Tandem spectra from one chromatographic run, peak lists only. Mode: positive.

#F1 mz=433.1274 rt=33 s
140.017 100
153.080 28
182.025 66
184.044 24
254.051 32
349.085 61
379.095 53
415.114 82
416.120 36
433.122 22

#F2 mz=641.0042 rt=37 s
303.995 68
308.931 56
326.110 64
341.236 64
380.140 58
383.698 60
393.456 70
552.791 68
602.029 100
618.879 66

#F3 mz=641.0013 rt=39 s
123.055 91
186.959 43
245.957 43
371.831 57
482.944 66
498.268 53
507.902 43
601.952 59
622.027 48
640.999 100

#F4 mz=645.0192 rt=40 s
181.992 28
267.122 28
300.985 30
396.268 33
451.485 44
454.916 27
562.909 30
622.067 35
642.016 35
645.020 100

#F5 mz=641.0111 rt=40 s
209.994 36
292.005 48
311.947 43
341.061 49
351.967 39
413.242 49
477.976 38
543.517 43
562.025 57
602.020 100

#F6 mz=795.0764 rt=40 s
170.081 12
174.055 12
275.074 8
301.982 9
405.440 10
417.087 8
644.009 100
645.014 21
694.447 10
782.460 9

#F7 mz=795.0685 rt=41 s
174.049 20
329.972 10
330.942 14
400.966 10
550.808 10
609.113 10
622.039 11
622.061 12
644.006 100
645.011 27

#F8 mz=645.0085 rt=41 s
176.013 22
212.094 22
334.971 18
414.712 18
452.989 27
463.897 22
515.000 18
553.924 19
641.507 58
645.014 100

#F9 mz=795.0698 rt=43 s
123.040 13
171.002 11
386.916 10
397.434 12
557.648 11
593.656 12
615.731 12
622.030 14
644.014 100
645.024 18

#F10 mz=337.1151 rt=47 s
146.049 57
149.011 50
156.034 67
181.021 81
201.076 57
247.104 81
248.865 67
256.096 48
289.996 50
335.123 100

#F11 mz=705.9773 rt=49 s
89.109 10
349.957 10
419.415 12
519.037 19
570.745 11
582.016 10
637.971 10
644.008 100
645.021 22
705.981 16

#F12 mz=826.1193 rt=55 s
146.060 9
188.070 26
205.099 36
245.942 10
478.000 8
540.003 10
622.026 100
622.086 10
623.029 19
644.013 9

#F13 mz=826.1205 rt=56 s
168.119 4
188.071 19
189.059 5
205.096 43
206.099 4
539.998 5
621.936 5
622.029 100
623.031 23
644.015 11

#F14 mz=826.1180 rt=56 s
188.072 32
189.075 9
203.053 7
205.073 5
205.098 25
289.938 5
540.009 8
622.029 100
623.037 15
644.010 16

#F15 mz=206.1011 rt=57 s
118.065 8
119.068 3
132.079 4
142.064 4
143.073 6
144.082 12
146.059 31
159.093 5
188.071 100
189.074 8

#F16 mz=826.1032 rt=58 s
144.078 6
188.071 24
203.054 10
205.072 5
205.100 23
206.100 12
351.961 6
540.005 6
622.027 100
623.032 17

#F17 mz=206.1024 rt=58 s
118.065 9
132.083 5
143.072 3
144.082 13
146.060 28
147.063 3
159.091 8
170.061 4
188.071 100
189.076 14

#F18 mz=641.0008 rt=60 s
177.973 27
270.930 28
465.015 36
487.940 26
538.015 28
541.998 47
559.153 28
582.023 27
597.907 33
602.020 100

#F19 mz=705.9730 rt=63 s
362.964 8
471.375 9
518.008 9
528.924 11
602.028 17
622.032 9
643.903 12
644.009 100
658.945 10
685.982 18

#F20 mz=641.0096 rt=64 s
150.061 55
204.929 44
245.942 44
316.155 51
338.990 58
352.939 44
414.972 55
546.031 45
562.020 69
602.015 100

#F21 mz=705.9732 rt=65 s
182.997 9
356.981 7
481.978 8
527.727 11
601.999 10
631.444 9
643.873 11
644.014 100
645.011 28
705.971 48

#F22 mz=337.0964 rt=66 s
130.068 40
136.004 49
141.068 51
203.115 56
232.929 35
292.874 36
293.907 31
305.221 40
330.926 35
331.212 100

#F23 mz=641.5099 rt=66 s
126.051 30
271.947 25
349.037 23
384.776 26
454.506 36
522.004 35
524.923 34
597.955 32
602.021 100
641.509 38

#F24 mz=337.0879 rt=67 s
123.043 51
127.039 56
130.997 67
142.009 67
191.021 56
207.009 81
211.072 56
294.733 100
312.140 51
319.168 65

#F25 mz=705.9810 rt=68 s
165.003 9
500.883 9
562.001 10
595.172 9
602.014 9
617.621 9
622.036 9
644.010 100
645.013 12
705.988 21

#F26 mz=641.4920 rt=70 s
171.165 60
185.950 53
266.964 47
329.031 55
397.958 55
408.369 56
437.153 55
546.050 58
582.022 100
602.039 85

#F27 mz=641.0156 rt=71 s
163.949 69
178.048 52
274.095 56
282.018 56
336.891 83
337.114 56
337.214 62
456.012 62
501.992 54
602.018 100

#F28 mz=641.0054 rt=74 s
246.980 16
277.877 16
319.189 21
423.947 20
460.981 16
562.002 21
582.186 20
602.016 63
631.411 16
641.001 100

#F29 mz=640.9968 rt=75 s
206.976 32
312.933 30
338.794 40
402.955 35
416.903 35
507.092 41
518.001 49
524.453 35
602.018 93
641.000 100

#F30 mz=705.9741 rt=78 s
83.023 8
84.959 14
233.915 9
307.956 10
327.923 9
400.817 9
484.980 9
602.016 16
644.009 100
645.028 28

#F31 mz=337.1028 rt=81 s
136.918 4
148.041 4
175.097 3
183.069 2
239.047 2
261.247 2
303.912 2
308.837 3
329.198 3
337.104 100

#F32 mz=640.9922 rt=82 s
187.019 22
214.981 19
290.934 22
309.957 20
334.927 20
487.053 22
503.924 20
518.002 22
602.027 100
641.001 54

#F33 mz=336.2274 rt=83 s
178.982 43
181.094 41
194.088 40
206.115 100
207.118 37
223.166 37
259.866 43
264.891 41
269.895 68
299.934 48

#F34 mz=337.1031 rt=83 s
86.098 6
163.150 5
200.874 6
206.124 15
206.149 6
243.067 4
280.964 5
285.064 4
331.222 5
337.105 100

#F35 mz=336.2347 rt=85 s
134.958 47
164.870 47
176.913 50
187.116 63
206.121 100
228.105 65
264.093 50
279.962 43
305.381 43
313.700 40

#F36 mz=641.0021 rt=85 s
333.954 27
370.968 30
456.163 28
496.146 27
520.901 33
570.898 34
593.521 32
602.019 90
603.017 48
641.009 100

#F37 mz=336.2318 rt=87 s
114.089 7
205.139 7
206.091 7
206.118 73
207.116 13
212.017 7
241.885 7
246.925 6
318.125 9
336.228 100

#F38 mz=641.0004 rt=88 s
288.931 27
311.001 26
315.998 30
339.229 25
353.948 24
361.116 24
455.986 40
602.012 100
603.014 30
640.999 100

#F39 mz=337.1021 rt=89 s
81.034 10
84.045 6
171.154 6
206.118 25
257.937 11
282.028 12
282.948 7
297.060 7
331.213 13
337.106 100

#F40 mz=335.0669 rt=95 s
104.050 22
124.102 34
137.137 22
184.018 21
206.120 74
282.032 22
295.952 17
324.093 22
333.113 20
335.062 100

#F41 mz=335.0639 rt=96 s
135.109 16
165.023 13
206.116 54
251.924 15
264.013 15
274.139 15
288.070 15
310.021 14
329.002 19
335.066 100

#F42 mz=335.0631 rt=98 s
99.984 70
206.021 88
218.933 70
226.979 70
247.048 100
271.977 72
278.010 79
283.114 65
293.055 70
324.954 74

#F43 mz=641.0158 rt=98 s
301.831 34
304.871 43
325.063 32
417.958 31
418.747 40
470.510 30
572.101 32
602.027 73
618.879 39
641.007 100

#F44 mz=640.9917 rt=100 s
183.005 37
186.936 36
315.065 46
326.804 36
366.408 36
455.985 43
519.106 37
524.043 45
598.509 38
602.028 100

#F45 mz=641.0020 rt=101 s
185.940 26
319.946 20
365.197 21
368.739 22
517.449 28
580.780 20
582.016 21
602.019 54
621.577 21
640.995 100

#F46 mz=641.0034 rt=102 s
164.108 27
212.920 23
219.030 23
391.885 22
423.264 23
451.917 22
492.482 25
602.022 85
638.979 23
641.013 100

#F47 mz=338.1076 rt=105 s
194.980 19
200.939 31
200.999 24
204.176 17
221.922 24
240.841 16
330.921 15
331.215 49
338.103 100

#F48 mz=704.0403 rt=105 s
220.929 7
230.964 8
322.194 7
430.872 8
465.968 7
602.019 14
644.012 100
645.023 23
646.032 8
647.036 9

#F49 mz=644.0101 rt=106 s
423.188 3
502.136 3
538.003 3
552.783 4
582.021 3
599.456 3
602.024 7
641.003 12
642.007 6
644.009 100

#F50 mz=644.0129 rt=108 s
288.943 2
328.207 2
563.347 2
563.416 2
602.015 8
641.003 16
641.514 4
642.014 2
642.502 3
644.009 100

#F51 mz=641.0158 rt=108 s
253.112 25
490.273 28
513.514 28
518.013 28
519.019 25
538.027 25
558.742 26
578.880 32
582.024 28
602.021 100

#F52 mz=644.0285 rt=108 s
313.939 15
377.097 16
475.218 17
482.000 18
505.367 17
509.458 19
601.544 16
602.020 59
641.010 100
641.255 17

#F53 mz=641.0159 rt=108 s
287.948 14
309.982 14
359.120 18
457.071 18
461.463 16
483.062 15
599.261 17
602.026 100
622.009 14
639.338 14

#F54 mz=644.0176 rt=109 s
138.990 2
144.862 2
330.850 3
434.868 2
467.426 3
602.020 12
641.008 9
641.497 2
641.527 3
644.012 100

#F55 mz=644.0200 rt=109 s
201.971 2
455.986 2
532.082 2
551.115 2
582.021 2
602.032 6
621.991 2
641.000 16
641.518 3
644.011 100

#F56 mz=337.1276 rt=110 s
141.000 100
198.020 86
200.041 93
270.939 55
275.270 59
292.939 100
300.028 76
309.156 62
321.178 69
332.226 79

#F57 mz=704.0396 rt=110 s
189.010 8
306.979 9
397.915 8
598.177 8
602.014 11
622.020 8
644.008 100
645.017 22
663.406 8
698.004 9

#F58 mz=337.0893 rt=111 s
86.034 42
98.901 67
119.071 42
206.081 44
257.031 58
309.968 47
313.894 42
330.919 40
331.214 100
335.164 56

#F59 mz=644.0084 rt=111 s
285.945 4
372.912 6
393.022 6
478.907 5
497.896 5
602.005 10
640.992 11
641.742 6
641.991 8
644.012 100

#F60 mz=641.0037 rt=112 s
214.970 26
245.937 19
313.887 27
507.064 27
517.998 24
542.011 37
590.205 19
601.918 24
602.031 47
641.004 100

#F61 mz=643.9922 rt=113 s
172.974 26
275.993 22
285.953 21
317.994 22
490.343 30
494.250 24
561.998 27
582.032 24
602.012 60
640.995 100

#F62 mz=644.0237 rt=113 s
190.942 16
242.939 17
296.936 17
346.429 21
354.942 23
456.009 21
589.618 17
602.022 32
640.949 27
640.999 100

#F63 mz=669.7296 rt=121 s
356.239 13
358.117 25
376.136 13
400.114 15
540.015 18
561.997 13
579.197 14
582.475 15
622.029 100
623.023 25

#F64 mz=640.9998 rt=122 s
161.986 30
455.987 54
511.230 33
594.343 28
598.959 26
601.972 30
602.025 100
607.205 26
622.034 28
641.000 83

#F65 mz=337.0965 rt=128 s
166.062 59
176.940 53
190.058 76
216.044 59
276.979 75
313.005 55
314.855 53
318.140 100
326.941 55
329.837 59

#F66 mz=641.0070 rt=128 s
201.007 54
225.997 52
233.825 51
251.964 48
316.950 41
383.117 51
431.204 43
541.997 83
550.587 54
602.003 100

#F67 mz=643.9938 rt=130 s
461.141 20
519.084 21
532.202 28
578.870 21
582.024 25
602.028 76
606.283 20
622.039 25
641.003 100
641.520 31

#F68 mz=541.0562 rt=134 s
142.086 5
156.012 65
164.104 5
197.025 7
199.055 5
270.986 20
271.031 100
273.027 11
353.105 4
419.217 5

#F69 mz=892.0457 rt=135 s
156.011 17
157.017 7
173.105 4
271.033 38
273.027 5
289.940 5
478.961 5
540.014 9
622.029 100
623.034 8

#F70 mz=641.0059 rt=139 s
218.143 35
311.939 47
355.946 33
475.996 60
482.980 37
565.800 32
590.697 58
602.021 100
617.966 36
622.014 44

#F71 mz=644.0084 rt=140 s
235.095 5
246.925 6
518.019 5
563.134 5
602.021 15
604.071 5
622.031 12
641.002 19
641.512 8
644.010 100

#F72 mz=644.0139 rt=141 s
248.911 6
288.023 6
296.932 8
313.000 6
507.227 7
521.128 6
536.649 7
602.028 7
640.994 14
644.014 100

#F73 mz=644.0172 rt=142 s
278.887 5
309.947 6
409.426 4
455.992 5
488.358 4
578.407 6
602.017 14
641.001 17
641.519 6
644.010 100

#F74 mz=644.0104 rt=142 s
127.062 3
233.920 3
327.890 3
353.020 3
518.005 4
602.037 3
641.010 21
641.507 4
642.343 6
644.009 100

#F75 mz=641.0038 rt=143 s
245.927 23
457.182 21
562.000 24
570.046 21
580.688 24
582.032 26
597.910 22
602.012 61
622.030 37
641.005 100

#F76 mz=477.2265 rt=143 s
190.903 8
195.117 8
302.148 9
311.014 9
352.064 10
362.157 9
394.913 9
439.511 11
472.016 10
477.233 100

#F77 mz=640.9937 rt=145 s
120.077 64
203.104 50
271.976 57
320.690 55
582.014 64
593.938 53
602.011 100
603.017 55
622.027 52
641.000 97

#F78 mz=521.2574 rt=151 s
124.041 6
177.058 7
305.012 4
313.002 4
328.913 4
343.165 4
411.139 5
432.970 5
436.064 4
521.258 100

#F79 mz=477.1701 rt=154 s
86.095 81
213.079 8
214.033 41
216.036 12
256.079 21
274.062 7
388.167 8
418.102 8
459.282 15
477.169 100

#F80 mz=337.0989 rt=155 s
189.970 83
197.022 86
216.027 49
280.057 74
294.932 80
298.930 71
302.038 71
313.194 69
331.191 100
333.201 71

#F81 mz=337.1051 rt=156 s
86.095 4
177.056 5
217.034 5
266.889 6
280.014 5
307.155 5
311.157 5
330.918 7
331.214 10
337.103 100

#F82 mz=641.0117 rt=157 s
269.937 51
393.963 44
396.152 44
498.191 45
507.770 44
518.112 45
562.012 44
579.494 61
602.029 100
622.040 44

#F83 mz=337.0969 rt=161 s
128.984 71
176.939 76
177.046 90
203.006 78
203.098 66
245.036 61
255.090 61
256.890 66
294.079 100
331.213 81

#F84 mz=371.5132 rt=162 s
172.892 61
196.920 70
247.935 100
271.926 74
289.203 56
299.690 63
338.008 61
338.817 61
340.012 63
369.184 67

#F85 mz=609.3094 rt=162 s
137.024 2
303.043 2
312.195 2
362.142 3
375.417 3
380.999 2
492.054 3
499.482 2
507.417 2
609.309 100

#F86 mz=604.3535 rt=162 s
89.051 36
111.044 36
133.089 29
215.015 35
285.128 33
339.237 46
551.005 32
587.331 100
588.331 35
604.353 66

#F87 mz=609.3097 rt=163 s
262.885 2
297.145 2
303.050 10
304.045 2
339.299 2
459.685 2
509.597 2
512.955 2
541.898 2
609.309 100

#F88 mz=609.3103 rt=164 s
285.088 9
293.156 10
303.049 36
304.055 14
425.825 8
465.102 13
518.532 11
542.857 10
607.690 11
609.311 100

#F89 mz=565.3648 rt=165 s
89.059 81
129.060 38
131.076 32
211.016 37
354.024 33
369.213 33
482.132 37
493.513 39
547.330 100
548.356 47

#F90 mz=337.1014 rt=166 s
119.044 56
131.078 48
155.018 61
183.087 69
244.093 52
253.112 48
269.107 48
295.175 81
313.193 70
331.214 100

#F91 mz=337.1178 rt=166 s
86.097 65
122.064 76
220.878 97
277.010 88
279.105 71
288.058 74
290.012 68
291.962 94
331.228 100
335.148 76

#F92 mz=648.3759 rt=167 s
155.065 40
211.152 43
292.175 51
320.799 59
335.158 43
536.821 46
568.456 42
575.588 42
631.361 100
645.014 65

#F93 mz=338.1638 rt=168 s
171.031 30
221.100 17
238.053 19
238.803 17
268.843 17
303.126 17
305.374 18
331.220 30
335.142 24
338.162 100

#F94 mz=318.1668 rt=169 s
85.960 7
124.074 7
144.078 9
167.075 7
190.014 7
239.124 8
276.953 10
316.163 8
316.655 7
318.165 100

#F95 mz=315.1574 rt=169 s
149.059 17
150.061 12
174.075 12
182.059 12
232.930 8
251.078 10
273.895 9
277.091 13
303.184 8
315.160 100

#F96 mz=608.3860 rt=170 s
177.110 74
408.802 51
410.337 44
466.241 49
470.825 46
513.599 59
535.928 57
578.019 47
591.351 60
608.379 100

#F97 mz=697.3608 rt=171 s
337.034 1
359.799 2
416.011 1
434.789 1
452.401 1
499.047 1
586.929 1
648.994 1
673.107 1
697.361 100

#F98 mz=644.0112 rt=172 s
288.112 4
362.039 5
455.992 4
567.778 4
602.036 15
622.027 4
641.001 32
641.509 12
642.278 4
644.010 100

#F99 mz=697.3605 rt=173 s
89.059 2
225.074 2
243.134 2
314.896 2
381.062 2
389.005 2
550.974 2
582.024 2
583.081 2
697.361 100

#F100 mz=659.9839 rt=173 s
227.086 3
339.222 3
339.870 3
356.054 3
498.876 3
529.928 3
581.716 3
602.027 7
657.369 100
658.372 49

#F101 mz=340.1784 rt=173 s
163.062 3
180.023 4
209.136 3
238.949 3
282.146 4
283.018 3
298.169 3
338.113 5
338.190 4
340.179 100

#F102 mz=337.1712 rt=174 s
83.049 13
159.116 13
161.059 15
163.012 13
186.009 18
257.920 13
269.029 14
273.125 13
315.159 16
337.169 100

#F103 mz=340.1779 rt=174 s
133.086 3
171.148 3
211.073 3
215.071 3
287.281 4
331.216 5
337.675 3
338.077 3
338.108 11
340.178 100

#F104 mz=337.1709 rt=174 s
120.080 27
124.049 32
162.990 51
249.077 43
261.126 33
268.848 32
284.011 27
315.116 58
315.663 32
337.166 100

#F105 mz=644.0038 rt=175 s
334.989 8
348.949 9
536.457 8
539.424 8
555.466 9
565.450 8
602.016 28
640.987 11
641.513 16
644.010 100

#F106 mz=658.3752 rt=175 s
106.895 20
160.987 24
255.108 17
357.165 25
437.918 21
460.913 20
474.311 28
513.954 23
528.985 23
658.370 100

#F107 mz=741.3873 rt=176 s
342.803 2
367.188 1
388.045 1
421.800 2
428.348 1
540.441 2
602.008 2
622.033 2
738.431 1
741.389 100

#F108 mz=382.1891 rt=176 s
109.094 4
117.961 3
124.088 5
200.918 4
233.084 4
234.081 5
303.185 3
322.119 4
379.689 13
382.191 100

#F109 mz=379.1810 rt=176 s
89.060 23
208.107 12
260.113 16
288.191 10
296.150 11
313.203 20
357.172 17
357.660 11
371.195 14
379.182 100

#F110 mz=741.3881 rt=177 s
178.969 2
294.929 2
329.163 2
331.073 2
331.212 2
334.969 2
396.049 2
537.490 2
622.027 3
741.388 100

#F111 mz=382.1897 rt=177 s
149.052 6
214.044 5
223.918 5
260.123 5
273.132 5
313.204 7
331.169 10
331.219 7
361.654 5
382.191 100

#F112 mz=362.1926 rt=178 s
151.098 11
166.082 8
167.853 7
226.040 9
287.150 8
337.200 14
352.209 8
359.686 13
360.182 9
362.194 100

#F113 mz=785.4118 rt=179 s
203.061 3
354.662 3
385.186 3
388.936 3
530.256 3
534.635 3
591.247 3
629.413 3
645.023 3
785.414 100

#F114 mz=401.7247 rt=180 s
133.087 100
133.971 86
179.006 91
197.032 91
274.148 77
287.145 77
348.669 77
357.932 79
393.224 88
399.184 95

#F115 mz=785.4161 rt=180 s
243.066 2
364.896 2
385.061 2
470.030 2
514.947 3
571.046 3
578.504 2
637.780 2
719.509 2
785.412 100

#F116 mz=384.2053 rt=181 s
124.079 3
205.113 4
217.097 4
278.042 3
331.212 7
332.205 3
348.297 4
381.699 8
382.202 7
384.205 100

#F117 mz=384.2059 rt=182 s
89.059 7
153.128 3
169.085 3
178.124 3
205.134 8
245.946 3
278.005 4
278.967 3
381.674 3
384.205 100

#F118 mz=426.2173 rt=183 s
89.058 4
180.101 3
228.144 3
240.136 4
282.118 2
393.215 3
423.214 3
423.703 6
424.209 3
426.216 100

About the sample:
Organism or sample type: Homo sapiens
Acquired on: impact
Method: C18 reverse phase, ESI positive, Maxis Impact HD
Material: feces
Clinical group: healthy
Extract: ethanol-water (9:1)
Time: day 12
Project: Malawi Legume Study
Accession: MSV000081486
